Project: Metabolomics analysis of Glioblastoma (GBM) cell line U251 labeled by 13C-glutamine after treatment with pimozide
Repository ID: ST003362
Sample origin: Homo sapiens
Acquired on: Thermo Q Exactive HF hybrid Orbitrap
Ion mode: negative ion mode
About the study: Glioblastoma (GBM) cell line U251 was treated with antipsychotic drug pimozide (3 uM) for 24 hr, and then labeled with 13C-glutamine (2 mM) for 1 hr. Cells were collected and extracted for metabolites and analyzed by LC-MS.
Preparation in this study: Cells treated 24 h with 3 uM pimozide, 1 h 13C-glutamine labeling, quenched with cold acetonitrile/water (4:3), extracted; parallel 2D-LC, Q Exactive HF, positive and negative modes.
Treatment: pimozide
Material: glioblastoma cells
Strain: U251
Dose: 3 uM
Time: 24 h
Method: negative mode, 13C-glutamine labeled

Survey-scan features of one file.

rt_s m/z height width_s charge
63 166.860 1.0e6 2 -
63 121.944 9.2e5 2 -
63 235.965 7.2e5 1 -
63 618.550 5.4e5 1 -
63 170.855 5.0e5 2 -
63 459.839 4.7e5 2 -
63 464.642 4.4e5 1 -
63 534.579 4.2e5 1 -
63 636.521 4.2e5 1 -
63 245.920 3.9e5 2 -
63 404.734 3.8e5 3 -
63 399.883 3.7e5 1 -
63 561.780 3.4e5 1 -
63 275.951 3.4e5 2 -
63 536.577 3.2e5 1 -
63 638.517 3.2e5 1 -
63 555.789 3.1e5 1 -
63 514.612 3.1e5 1 -
63 467.800 3.0e5 1 -
63 411.838 2.9e5 1 -
63 678.507 1.7e5 1 -
63 500.634 1.6e6 2 -
63 446.670 1.6e6 2 -
63 388.712 1.5e6 2 -
63 458.650 1.5e6 2 -
63 504.629 1.4e6 1 -
63 576.564 1.4e6 2 -
63 562.588 1.2e6 2 -
63 382.721 1.2e6 2 -
63 501.823 1.0e6 2 -
63 462.644 9.9e5 2 -
63 404.686 9.5e5 2 -
63 228.813 9.2e5 2 -
63 574.566 9.0e5 2 -
63 346.727 8.9e5 2 -
63 440.680 8.8e5 1 -
63 274.792 8.0e5 2 -
63 398.694 7.4e5 1 -
63 580.557 7.2e5 1 -
63 564.584 6.7e5 2 -
63 498.638 6.2e5 1 -
63 243.923 5.8e5 1 -
63 390.756 5.6e5 2 -
63 497.830 5.5e5 2 -
63 332.750 5.3e5 2 -
63 522.599 5.1e5 1 -
63 517.797 5.1e5 2 -
63 592.539 5.0e5 1 -
63 456.654 4.7e5 2 -
63 172.831 4.5e5 2 -
63 594.535 4.3e5 1 -
63 474.625 4.1e5 1 -
63 573.760 4.0e5 2 -
63 634.524 4.0e5 1 -
63 407.883 3.9e5 2 -
63 465.842 3.9e5 1 -
63 409.841 3.8e5 1 -
63 508.623 3.6e5 1 -
63 575.757 3.5e5 1 -
63 274.839 3.5e5 4 -
63 405.886 3.5e5 1 -
63 168.836 3.3e5 1 -
63 469.796 3.0e5 1 -
63 407.844 2.8e5 1 -
63 478.619 2.0e5 1 -
63 467.838 1.8e5 2 -
63 288.769 1.6e6 2 -
63 400.692 1.5e6 2 -
63 402.689 1.5e6 2 -
63 443.863 1.1e6 2 -
63 520.602 1.1e6 2 -
63 328.804 1.0e6 4 -
63 388.758 9.5e5 2 -
63 300.749 7.8e5 2 -
63 156.878 7.0e5 2 -
63 506.626 6.9e5 1 -
63 390.709 5.9e5 1 -
63 448.667 5.8e5 1 -
63 515.800 5.6e5 2 -
63 559.783 5.2e5 2 -
63 302.746 5.1e5 2 -
63 416.665 4.8e5 1 -
63 455.845 4.6e5 2 -
63 358.707 4.2e5 1 -
63 504.671 2.2e5 1 -
63 356.711 2.0e5 2 -
63 521.801 2.0e5 1 -
63 572.569 1.9e5 1 -
63 506.669 1.8e5 1 -
63 441.867 1.6e6 2 -
63 330.801 1.3e6 4 -
63 499.826 1.2e6 2 -
63 439.871 9.7e5 2 -
63 339.928 7.4e5 3 -
63 457.842 7.3e5 2 -
63 332.798 6.5e5 2 -
63 503.820 5.9e5 1 -
63 386.762 5.8e5 2 -
63 170.833 5.1e5 1 -
63 346.775 4.9e5 2 -
63 524.789 4.4e5 1 -
63 513.804 3.8e5 1 -
63 467.945 3.7e5 3 -
63 523.800 3.6e5 2 -
63 382.957 2.1e5 2 -
63 525.903 1.9e5 1 -
64 464.834 8.3e5 3 -
64 341.925 8.3e5 3 -
64 187.861 6.4e5 1 -
64 283.965 5.5e5 2 -
64 480.808 5.4e5 1 -
64 384.954 4.5e5 1 -
64 131.083 4.2e5 2 -
64 478.811 2.2e5 1 -
64 466.831 6.3e5 1 -
64 462.836 6.0e5 1 -
64 297.883 2.5e5 4 -
64 203.020 2.2e5 4 -
64 406.876 1.7e6 2 -
64 209.081 1.1e6 2 -
64 408.873 8.3e5 2 -
64 422.850 7.5e5 2 -
64 420.852 7.5e5 2 -
64 281.969 7.3e5 2 -
64 236.040 5.9e5 1 -
64 224.011 4.9e5 2 -
64 522.792 4.9e5 1 -
64 194.002 4.4e5 4 -
64 181.966 1.5e6 4 -
64 404.879 1.4e6 3 -
64 299.919 1.0e6 3 -
64 408.920 8.5e5 5 -
64 343.900 8.0e5 3 -
64 401.859 7.6e5 1 -
64 350.914 7.0e5 2 -
64 152.083 6.3e5 1 -
64 324.130 6.3e5 2 -
64 183.963 6.2e5 3 -
64 422.020 5.6e5 1 -
64 404.071 5.5e5 1 -
64 409.986 5.3e5 2 -
64 417.834 5.2e5 1 -
64 301.916 5.1e5 2 -
64 486.993 4.3e5 4 -
64 148.072 2.8e5 2 -
64 242.051 2.7e5 2 -
64 403.855 2.7e5 2 -
64 326.995 2.4e5 2 -
64 357.877 2.3e5 2 -
64 299.880 2.0e5 2 -
64 415.836 1.9e5 2 -
64 228.997 1.5e6 5 -
64 248.974 1.2e6 4 -
64 324.938 9.9e5 2 -
64 138.970 5.1e5 2 -
64 211.078 2.6e5 2 -
64 220.797 2.3e5 11 -
64 308.930 2.2e5 1 -
64 130.889 1.9e5 2 -
64 241.960 1.4e6 4 -
64 326.935 9.8e5 3 -
64 292.956 9.0e5 3 -
64 341.903 8.0e5 2 -
64 152.067 6.9e5 4 -
64 240.958 6.7e5 4 -
64 521.984 5.3e5 1 -
64 359.875 2.3e5 1 -
64 181.072 1.8e5 1 -
65 306.932 1.7e6 4 -
65 261.963 1.2e6 6 -
65 303.002 8.0e5 3 -
65 362.894 7.9e5 2 -
65 364.891 7.8e5 2 -
65 214.048 7.1e5 3 -
65 484.994 6.7e5 1 -
65 282.953 5.2e5 1 -
65 103.059 5.1e5 3 -
65 231.998 2.6e5 1 -
65 235.942 2.5e5 1 -
65 276.057 2.3e5 2 -
65 126.003 1.9e5 1 -
65 263.960 8.5e5 4 -
65 207.005 3.7e5 5 -
65 219.046 9.9e5 3 -
65 168.043 6.6e5 1 -
65 221.975 4.8e5 3 -
65 319.922 4.4e5 4 -
65 408.165 4.3e5 3 -
65 293.075 2.5e5 2 -
65 276.128 2.3e5 5 -
65 242.080 1.1e6 3 -
65 294.069 1.1e6 3 -
65 407.989 5.4e5 2 -
65 298.059 4.9e5 2 -
65 270.037 3.0e5 3 -
65 321.919 2.6e5 3 -
65 350.031 9.6e5 2 -
65 352.028 6.9e5 1 -
65 342.908 2.1e5 2 -
65 277.051 8.9e5 4 -
65 154.028 7.5e5 3 -
65 189.989 6.4e5 4 -
65 192.988 5.4e5 1 -
65 386.939 5.0e5 3 -
65 248.863 4.9e5 2 -
65 355.065 4.3e5 3 -
65 149.278 2.0e5 1 -
65 98.974 1.8e5 2 -
65 74.025 6.9e5 2 -
65 156.878 2.5e5 1 -
65 468.876 2.5e5 2 -
66 134.037 6.7e5 2 -
66 287.939 2.3e5 3 -
66 170.902 5.5e5 4 -
66 345.944 5.4e5 3 -
66 286.995 2.6e5 5 -
66 280.141 2.4e5 4 -
66 205.008 1.3e6 5 -
66 364.061 1.2e6 4 -
66 297.106 1.1e6 3 -
66 210.016 4.6e5 3 -
66 388.937 2.4e5 1 -
66 134.047 2.1e5 2 -
66 189.035 6.1e5 2 -
66 318.091 1.9e5 2 -
66 82.972 1.5e6 9 -
66 152.060 1.4e6 5 -
66 328.980 5.8e5 3 -
66 176.043 2.3e5 1 -
66 142.149 2.2e5 3 -
66 287.958 1.8e5 2 -
66 208.018 1.6e6 5 -
66 287.986 7.8e5 3 -
66 337.062 6.2e5 1 -
66 363.070 4.9e5 2 -
66 345.089 4.6e5 2 -
66 171.039 2.0e5 2 -
66 105.066 1.7e6 5 -
66 249.039 1.5e6 5 -
66 369.078 1.3e6 4 -
66 219.978 9.5e5 4 -
66 120.012 8.2e5 2 -
66 315.080 7.3e5 1 -
66 230.000 7.3e5 4 -
66 479.979 4.8e5 1 -
66 276.935 4.7e5 1 -
66 147.043 4.7e5 4 -
66 324.110 2.6e5 2 -
66 383.073 2.3e5 2 -
66 462.036 2.2e5 1 -
66 270.018 2.0e5 1 -
66 378.056 1.9e5 1 -
67 266.005 1.5e6 3 -
67 350.962 1.3e6 5 -
67 442.039 1.1e6 4 -
67 244.022 5.9e5 1 -
67 243.957 5.0e5 2 -
67 269.014 4.9e5 1 -
67 231.998 2.9e5 4 -
67 104.063 2.8e5 5 -
67 140.519 2.5e5 3 -
67 359.044 2.0e5 1 -
67 379.063 1.4e6 3 -
67 132.049 7.9e5 5 -
67 405.055 7.0e5 3 -
67 352.959 4.9e5 1 -
67 400.036 4.4e5 1 -
67 358.053 4.1e5 2 -
67 120.981 2.5e5 5 -
67 242.956 2.4e5 1 -
67 130.042 2.2e5 4 -
67 459.004 2.2e5 2 -
67 159.845 2.2e5 5 -
67 523.978 1.8e5 1 -
67 336.071 1.8e5 1 -
67 197.055 1.7e5 2 -
67 253.010 1.2e6 5 -
67 406.062 1.2e6 4 -
67 464.021 7.1e5 4 -
67 129.039 7.0e5 4 -
67 427.037 6.7e5 3 -
67 401.045 6.6e5 2 -
67 323.108 6.2e5 2 -
67 463.012 2.5e5 1 -
67 268.991 2.0e5 2 -
67 298.917 1.9e5 3 -
67 499.996 3.6e5 4 -
67 468.875 2.1e5 2 -
67 387.946 6.4e5 5 -
67 504.039 4.2e5 2 -
67 235.942 1.9e5 3 -
67 233.968 2.0e5 1 -
67 466.018 1.9e5 2 -
68 329.987 1.6e6 6 -
68 327.943 1.5e6 10 -
68 192.018 1.5e6 6 -
68 283.961 2.4e5 3 -
68 405.885 4.7e5 4 -
68 421.064 7.3e5 4 -
68 501.004 5.3e5 2 -
68 410.918 4.6e5 1 -
68 224.819 2.3e5 1 -
68 166.975 1.6e6 8 -
68 443.045 1.1e6 4 -
68 385.901 1.0e6 7 -
68 308.005 6.9e5 4 -
68 291.966 6.9e5 6 -
68 349.924 6.4e5 4 -
68 176.936 6.3e5 8 -
68 561.917 4.6e5 2 -
68 351.969 4.6e5 4 -
68 444.038 4.6e5 1 -
68 387.898 4.1e5 3 -
68 445.904 4.1e5 4 -
68 465.842 3.0e5 5 -
68 409.928 2.4e5 2 -
68 462.835 1.7e5 1 -
68 187.861 7.3e5 10 -
68 407.883 5.4e5 1 -
68 173.804 4.0e5 2 -
68 305.942 1.8e5 3 -
68 503.958 1.2e6 6 -
68 437.021 4.1e5 1 -
68 149.278 2.4e5 3 -
68 138.915 5.9e5 3 -
68 441.864 5.6e5 3 -
68 269.039 2.3e5 5 -
69 136.918 1.3e6 9 -
69 203.067 5.7e5 3 -
69 157.037 5.3e5 2 -
69 289.010 1.9e5 2 -
69 445.857 1.7e5 5 -
69 580.030 7.5e5 4 -
69 283.078 2.0e5 1 -
69 198.918 1.8e5 2 -
69 601.008 1.6e6 4 -
69 257.062 5.8e5 2 -
69 174.088 3.6e5 3 -
69 269.983 1.4e6 7 -
69 347.927 9.7e5 6 -
69 622.992 9.2e5 5 1
69 680.951 1.7e5 3 -
70 329.939 2.0e5 6 -
70 247.057 9.5e5 6 -
70 205.083 4.2e5 1 -
70 259.059 3.7e5 0 -
70 229.046 1.8e5 4 -
70 482.962 6.2e5 2 -
70 211.031 5.6e5 5 -
70 171.006 3.8e5 1 -
70 581.031 2.1e5 2 -
70 216.099 2.0e5 2 -
70 360.970 1.7e5 2 -
70 424.976 7.2e5 4 -
70 196.074 4.2e5 2 -
71 568.057 5.7e5 3 -
71 603.003 3.3e5 2 -
71 685.007 3.0e5 2 -
71 165.836 1.5e6 13 -
71 644.988 1.5e6 3 1
71 111.020 1.7e5 2 -
71 602.011 3.4e5 3 -
71 459.969 8.0e5 4 -
71 504.943 4.8e5 2 -
71 406.004 4.1e5 4 -
71 702.948 3.7e5 2 -
71 218.801 1.8e5 8 -
71 214.048 1.7e5 7 -
71 426.013 3.4e5 1 -
71 213.079 1.7e5 1 -
72 403.997 5.6e5 4 -
72 424.016 3.4e5 2 -
72 344.075 9.9e5 6 -
72 377.085 9.2e5 6 -
72 176.056 3.7e5 3 -
72 461.965 3.0e5 2 -
72 366.057 1.3e6 6 -
72 274.886 4.9e5 5 -
72 260.088 3.7e5 1 -
72 368.054 4.4e5 2 -
72 482.931 4.3e5 2 -
72 226.949 3.6e5 2 -
72 214.836 3.3e5 2 -
72 379.083 1.7e5 3 -
72 404.999 1.7e5 1 -
72 460.952 6.0e5 4 -
72 152.986 3.1e5 2 -
72 250.860 5.3e5 4 -
73 160.915 3.3e5 3 -
73 158.046 2.4e5 2 -
73 163.024 6.9e5 3 -
73 216.928 6.1e5 10 -
73 226.816 5.8e5 4 -
73 330.753 5.5e5 5 -
73 247.040 5.1e5 3 -
73 346.072 3.6e5 2 -
73 156.878 2.6e5 4 -
73 272.842 1.2e6 14 -
73 192.033 3.5e5 4 -
73 390.756 3.3e5 1 -
